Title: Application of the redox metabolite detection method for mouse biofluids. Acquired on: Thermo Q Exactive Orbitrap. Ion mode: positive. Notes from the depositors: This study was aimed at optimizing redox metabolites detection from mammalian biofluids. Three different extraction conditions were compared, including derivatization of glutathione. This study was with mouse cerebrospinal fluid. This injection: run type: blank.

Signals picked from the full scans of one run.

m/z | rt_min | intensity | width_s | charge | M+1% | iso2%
293.174 | 8.79 | 1.8e4 | 33 | - | - | -
121.086 | 8.79 | 1.7e4 | 9 | - | - | -
231.159 | 8.79 | 1.5e4 | 12 | - | - | -
152.071 | 8.79 | 1.3e4 | 14 | - | - | -
79.021 | 8.82 | 2.3e4 | 195 | - | - | -
102.055 | 8.82 | 2.1e4 | 140 | - | - | -
343.895 | 8.82 | 2.0e4 | 20 | - | - | -
512.415 | 8.82 | 1.9e4 | 18 | - | - | -
425.287 | 8.82 | 1.8e4 | 9 | - | - | -
221.074 | 8.82 | 1.8e4 | 45 | - | - | -
116.107 | 8.82 | 1.8e4 | 26 | - | - | -
355.284 | 8.82 | 1.7e4 | 12 | - | - | -
101.107 | 8.82 | 1.7e4 | 42 | - | - | -
556.440 | 8.82 | 1.6e4 | 12 | - | - | -
118.050 | 8.82 | 1.5e4 | 21 | - | - | -
116.071 | 8.82 | 1.4e4 | 21 | - | - | -
99.055 | 8.82 | 1.4e4 | 12 | - | - | -
274.944 | 8.82 | 1.2e4 | 17 | - | - | -
117.139 | 8.82 | 1.1e4 | 15 | - | - | -
173.117 | 8.84 | 1.8e4 | 32 | - | - | -
414.849 | 8.84 | 1.8e4 | 21 | - | - | -
164.107 | 8.84 | 1.6e4 | 15 | - | - | -
188.941 | 8.84 | 1.5e4 | 30 | - | - | -
234.149 | 8.84 | 1.5e4 | 18 | - | - | -
400.350 | 8.87 | 2.0e4 | 15 | - | - | -
380.874 | 8.87 | 1.7e4 | 11 | - | - | -
165.127 | 8.87 | 1.3e4 | 12 | - | - | -
83.085 | 8.87 | 1.2e4 | 15 | - | - | -
275.164 | 8.89 | 1.7e4 | 8 | - | - | -
137.132 | 8.89 | 1.5e4 | 45 | - | - | -
71.085 | 8.89 | 1.1e4 | 11 | - | - | -
137.096 | 8.92 | 2.0e4 | 24 | - | - | -
116.002 | 8.92 | 1.5e4 | 21 | - | - | -
262.165 | 8.92 | 1.2e4 | 12 | - | - | -
166.134 | 8.92 | 1.1e4 | 8 | - | - | -
656.580 | 8.94 | 1.7e4 | 12 | - | - | -
157.170 | 8.94 | 1.5e4 | 27 | - | - | -
235.189 | 8.94 | 1.3e4 | 17 | - | - | -
199.133 | 8.97 | 1.9e4 | 17 | - | - | -
200.172 | 8.97 | 1.8e4 | 30 | - | - | -
374.062 | 8.97 | 1.5e4 | 42 | - | - | -
150.091 | 8.97 | 1.5e4 | 35 | - | - | -
303.902 | 8.97 | 1.4e4 | 14 | - | - | -
472.339 | 8.99 | 1.8e4 | 48 | - | - | -
101.107 | 8.99 | 1.4e4 | 17 | - | - | -
317.149 | 8.99 | 1.3e4 | 20 | - | - | -
297.960 | 8.99 | 1.3e4 | 23 | - | - | -
522.383 | 8.99 | 1.2e4 | 12 | - | - | -
577.413 | 9.02 | 1.3e4 | 14 | - | - | -
208.938 | 9.04 | 1.9e4 | 15 | - | - | -
170.117 | 9.04 | 1.6e4 | 30 | - | - | -
284.221 | 9.04 | 1.6e4 | 15 | - | - | -
230.175 | 9.04 | 1.6e4 | 20 | - | - | -
417.040 | 9.04 | 1.5e4 | 14 | - | - | -
283.225 | 9.04 | 1.3e4 | 20 | - | - | -
178.903 | 9.07 | 1.6e4 | 12 | - | - | -
182.009 | 9.07 | 1.5e4 | 45 | - | - | -
280.899 | 9.07 | 1.5e4 | 29 | - | - | -
214.253 | 9.07 | 1.5e4 | 12 | - | - | -
833.239 | 9.07 | 1.4e4 | 24 | - | - | -
143.048 | 9.07 | 1.2e4 | 9 | - | - | -
628.549 | 9.07 | 1.2e4 | 9 | - | - | -
91.054 | 9.09 | 2.0e4 | 89 | - | - | -
375.937 | 9.09 | 1.8e4 | 47 | - | - | -
314.146 | 9.09 | 1.7e4 | 51 | - | - | -
137.060 | 9.09 | 1.3e4 | 6 | - | - | -
220.133 | 9.12 | 1.9e4 | 14 | - | - | -
130.065 | 9.12 | 1.7e4 | 50 | - | - | -
355.284 | 9.12 | 1.6e4 | 24 | - | - | -
96.044 | 9.12 | 1.1e4 | 21 | - | - | -
425.287 | 9.14 | 2.1e4 | 24 | - | - | -
326.146 | 9.14 | 2.0e4 | 38 | - | - | -
199.133 | 9.14 | 1.6e4 | 20 | - | - | -
400.305 | 9.14 | 1.4e4 | 20 | - | - | -
493.407 | 9.14 | 1.4e4 | 26 | - | - | -
177.123 | 9.14 | 1.4e4 | 12 | - | - | -
167.081 | 9.14 | 1.3e4 | 12 | - | - | -
314.886 | 9.14 | 1.3e4 | 9 | - | - | -
338.341 | 9.14 | 1.3e4 | 17 | - | - | -
175.132 | 9.17 | 1.8e4 | 77 | - | - | -
166.046 | 9.17 | 1.8e4 | 69 | - | - | -
202.917 | 9.17 | 1.3e4 | 53 | - | - | -
520.435 | 9.19 | 2.0e4 | 57 | - | - | -
126.055 | 9.19 | 1.9e4 | 18 | - | - | -
494.353 | 9.19 | 1.5e4 | 9 | - | - | -
99.055 | 9.19 | 1.4e4 | 17 | - | - | -
221.117 | 9.19 | 1.2e4 | 11 | - | - | -
112.076 | 9.19 | 1.2e4 | 14 | - | - | -
194.154 | 9.22 | 1.3e4 | 32 | - | - | -
131.107 | 9.22 | 1.3e4 | 11 | - | - | -
159.113 | 9.22 | 1.2e4 | 18 | - | - | -
211.096 | 9.22 | 1.2e4 | 12 | - | - | -
279.180 | 9.24 | 1.7e4 | 26 | - | - | -
372.065 | 9.24 | 1.7e4 | 17 | - | - | -
181.159 | 9.24 | 1.6e4 | 66 | - | - | -
275.164 | 9.24 | 1.4e4 | 8 | - | - | -
400.350 | 9.27 | 2.0e4 | 18 | - | - | -
182.024 | 9.27 | 1.7e4 | 27 | - | - | -
174.112 | 9.27 | 1.6e4 | 18 | - | - | -
143.070 | 9.27 | 1.2e4 | 12 | - | - | -
116.016 | 9.29 | 2.3e4 | 80 | - | - | -
200.172 | 9.29 | 2.0e4 | 9 | - | - | -
708.486 | 9.29 | 2.0e4 | 17 | - | - | -
518.431 | 9.29 | 1.8e4 | 17 | - | - | -
351.937 | 9.29 | 1.7e4 | 35 | - | - | -
173.117 | 9.29 | 1.6e4 | 23 | - | - | -
125.060 | 9.29 | 1.6e4 | 26 | - | - | -
155.154 | 9.29 | 1.5e4 | 27 | - | - | -
275.927 | 9.29 | 1.3e4 | 24 | - | - | -
131.118 | 9.32 | 2.2e4 | 121 | - | - | -
588.446 | 9.32 | 1.4e4 | 12 | - | - | -
197.117 | 9.32 | 1.3e4 | 26 | - | - | -
213.148 | 9.32 | 1.3e4 | 9 | - | - | -
309.226 | 9.32 | 1.3e4 | 12 | - | - | -
136.112 | 9.34 | 1.8e4 | 50 | - | - | -
187.096 | 9.34 | 1.8e4 | 15 | - | - | -
400.253 | 9.34 | 1.6e4 | 12 | - | - | -
404.235 | 9.34 | 1.5e4 | 17 | - | - | -
124.097 | 9.34 | 1.2e4 | 8 | - | - | -
116.107 | 9.37 | 2.1e4 | 54 | - | - | -
201.112 | 9.37 | 1.7e4 | 12 | - | - | -
231.159 | 9.37 | 1.4e4 | 9 | - | - | -
156.991 | 9.39 | 1.6e4 | 32 | - | - | -
250.051 | 9.39 | 1.5e4 | 20 | - | - | -
243.936 | 9.42 | 2.0e4 | 26 | - | - | -
227.200 | 9.42 | 1.8e4 | 59 | - | - | -
163.112 | 9.42 | 1.5e4 | 27 | - | - | -
137.132 | 9.42 | 1.2e4 | 12 | - | - | -
211.133 | 9.44 | 1.0e4 | 26 | - | - | -
151.075 | 9.47 | 2.0e4 | 162 | - | - | -
72.081 | 9.47 | 2.0e4 | 66 | - | - | -
238.180 | 9.47 | 1.7e4 | 9 | - | - | -
118.065 | 9.47 | 1.6e4 | 38 | - | - | -
108.081 | 9.47 | 1.6e4 | 14 | - | - | -
549.412 | 9.47 | 1.4e4 | 12 | - | - | -
205.137 | 9.47 | 1.2e4 | 14 | - | - | -
432.237 | 9.47 | 1.1e4 | 15 | - | - | -
155.047 | 9.49 | 2.3e4 | 158 | - | - | -
223.096 | 9.49 | 2.1e4 | 71 | - | - | -
140.107 | 9.49 | 2.0e4 | 74 | - | - | -
141.066 | 9.49 | 1.4e4 | 14 | - | - | -
137.060 | 9.49 | 1.3e4 | 12 | - | - | -
326.881 | 9.49 | 1.3e4 | 11 | - | - | -
221.138 | 9.52 | 2.0e4 | 33 | - | - | -
221.074 | 9.54 | 2.0e4 | 59 | - | - | -
156.077 | 9.54 | 1.4e4 | 26 | - | - | -
284.867 | 9.57 | 1.8e4 | 33 | - | - | -
297.960 | 9.57 | 1.6e4 | 14 | - | - | -
125.060 | 9.57 | 1.6e4 | 15 | - | - | -
288.195 | 9.59 | 1.7e4 | 15 | - | - | -
275.164 | 9.59 | 1.6e4 | 12 | - | - | -
220.199 | 9.62 | 2.0e4 | 42 | - | - | -
343.895 | 9.62 | 2.0e4 | 61 | - | - | -
195.138 | 9.62 | 2.0e4 | 170 | - | - | -
144.065 | 9.62 | 2.0e4 | 116 | - | - | -
235.154 | 9.62 | 1.7e4 | 27 | - | - | -
170.925 | 9.62 | 1.6e4 | 9 | - | - | -
154.948 | 9.62 | 1.5e4 | 41 | - | - | -
96.044 | 9.62 | 1.5e4 | 14 | - | - | -
588.446 | 9.62 | 1.4e4 | 11 | - | - | -
225.091 | 9.62 | 1.2e4 | 12 | - | - | -
170.117 | 9.65 | 1.9e4 | 33 | - | - | -
184.920 | 9.65 | 1.9e4 | 27 | - | - | -
152.071 | 9.65 | 1.6e4 | 56 | - | - | -
164.070 | 9.65 | 1.3e4 | 14 | - | - | -
211.096 | 9.65 | 1.2e4 | 14 | - | - | -
166.107 | 9.67 | 2.0e4 | 33 | - | - | -
449.366 | 9.67 | 1.9e4 | 27 | - | - | -
488.300 | 9.67 | 1.8e4 | 34 | - | - | -
656.580 | 9.67 | 1.3e4 | 18 | - | - | -
156.150 | 9.67 | 1.1e4 | 11 | - | - | -
380.874 | 9.70 | 2.3e4 | 42 | - | - | -
103.131 | 9.70 | 1.4e4 | 8 | - | - | -
414.849 | 9.72 | 1.9e4 | 37 | - | - | -
170.154 | 9.72 | 1.8e4 | 11 | - | - | -
155.154 | 9.72 | 1.6e4 | 17 | - | - | -
280.899 | 9.72 | 1.6e4 | 23 | - | - | -
570.456 | 9.72 | 1.2e4 | 9 | - | - | -
143.048 | 9.75 | 1.9e4 | 45 | - | - | -
187.096 | 9.75 | 1.8e4 | 22 | - | - | -
167.081 | 9.75 | 1.7e4 | 21 | - | - | -
148.060 | 9.75 | 1.6e4 | 17 | - | - | -
194.154 | 9.75 | 1.6e4 | 21 | - | - | -
291.252 | 9.75 | 1.6e4 | 39 | - | - | -
143.070 | 9.75 | 1.6e4 | 19 | - | - | -
121.040 | 9.75 | 1.5e4 | 12 | - | - | -
137.133 | 9.75 | 1.4e4 | 23 | - | - | -
573.490 | 9.77 | 2.3e4 | 50 | - | - | -
157.028 | 9.77 | 2.0e4 | 89 | - | - | -
173.117 | 9.77 | 1.7e4 | 20 | - | - | -
275.257 | 9.77 | 1.7e4 | 34 | - | - | -
111.055 | 9.77 | 1.4e4 | 14 | - | - | -
124.112 | 9.77 | 1.4e4 | 9 | - | - | -
137.025 | 9.80 | 2.2e4 | 66 | - | - | -
169.133 | 9.80 | 2.2e4 | 38 | - | - | -
171.959 | 9.80 | 2.1e4 | 48 | - | - | -
157.086 | 9.80 | 2.0e4 | 24 | - | - | -
87.044 | 9.82 | 2.1e4 | 159 | - | - | -
150.128 | 9.82 | 2.1e4 | 87 | - | - | -
375.937 | 9.82 | 2.1e4 | 16 | - | - | -
